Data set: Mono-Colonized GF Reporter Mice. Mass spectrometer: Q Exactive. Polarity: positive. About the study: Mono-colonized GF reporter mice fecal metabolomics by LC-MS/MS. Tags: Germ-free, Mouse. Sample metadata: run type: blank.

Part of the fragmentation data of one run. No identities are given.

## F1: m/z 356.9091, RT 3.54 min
70.026 6
80.948 16
82.945 6
90.977 100
118.105 5
204.757 6
220.935 46
235.052 7
288.922 25
324.130 6

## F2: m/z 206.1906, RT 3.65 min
59.050 18
80.948 16
84.960 100
91.890 4
102.970 16
116.053 2
120.981 6
125.986 28
143.997 38
206.191 48

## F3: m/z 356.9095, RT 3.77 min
57.960 5
80.948 10
90.977 100
91.890 8
108.964 6
168.988 5
187.907 8
209.108 7
220.935 75
288.923 23
306.685 7
333.966 6

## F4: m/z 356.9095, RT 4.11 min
69.005 4
80.948 10
90.977 100
103.869 4
111.081 7
139.147 4
220.935 52
224.879 6
282.102 5
288.922 23

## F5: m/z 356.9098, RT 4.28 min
80.948 11
89.060 4
90.977 100
96.922 6
157.890 5
212.897 5
220.935 51
221.806 5
282.296 5
288.922 22

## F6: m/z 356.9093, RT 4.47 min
65.085 4
73.906 4
74.097 4
80.948 10
90.977 100
91.041 4
93.031 4
96.922 8
98.107 5
182.078 4
207.131 4
218.921 5
220.935 75
288.922 20
300.297 5
349.803 5
352.186 5

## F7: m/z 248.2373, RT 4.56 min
56.074 3
59.050 5
64.978 5
68.057 3
90.977 4
91.888 4
124.087 17
167.994 4
248.237 100

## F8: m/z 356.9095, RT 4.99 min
53.084 3
80.948 6
82.945 6
90.977 100
93.052 4
94.010 4
96.922 5
192.856 4
220.935 55
221.939 5
223.996 4
270.121 5
288.922 26
298.355 4

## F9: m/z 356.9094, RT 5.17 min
80.948 9
88.994 5
89.060 5
90.977 100
220.935 54
228.994 5
231.757 6
272.023 5
288.922 21
307.198 5
327.292 6

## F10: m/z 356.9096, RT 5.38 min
62.028 4
80.948 13
90.977 100
114.094 6
214.050 6
220.935 69
267.155 6
288.923 25

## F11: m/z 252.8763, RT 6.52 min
69.070 5
83.086 6
87.044 4
91.889 5
91.891 2
97.101 4
135.100 2
158.904 2
184.889 100
185.889 14
188.130 2
212.238 4

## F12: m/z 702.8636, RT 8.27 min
79.907 3
90.977 64
91.890 7
102.122 2
120.969 2
158.964 67
159.968 3
166.895 2
186.039 2
226.952 100
227.956 3
258.830 2
294.939 4
323.851 2
362.927 10
578.991 2
617.115 2
673.729 3

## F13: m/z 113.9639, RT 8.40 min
55.055 2
62.024 5
67.029 4
70.065 5
71.029 100
72.028 16
72.081 16
72.937 11
80.035 19
81.033 2
82.014 3
90.001 18
90.948 4
91.001 5
96.081 4
99.006 13
100.006 5
100.024 7
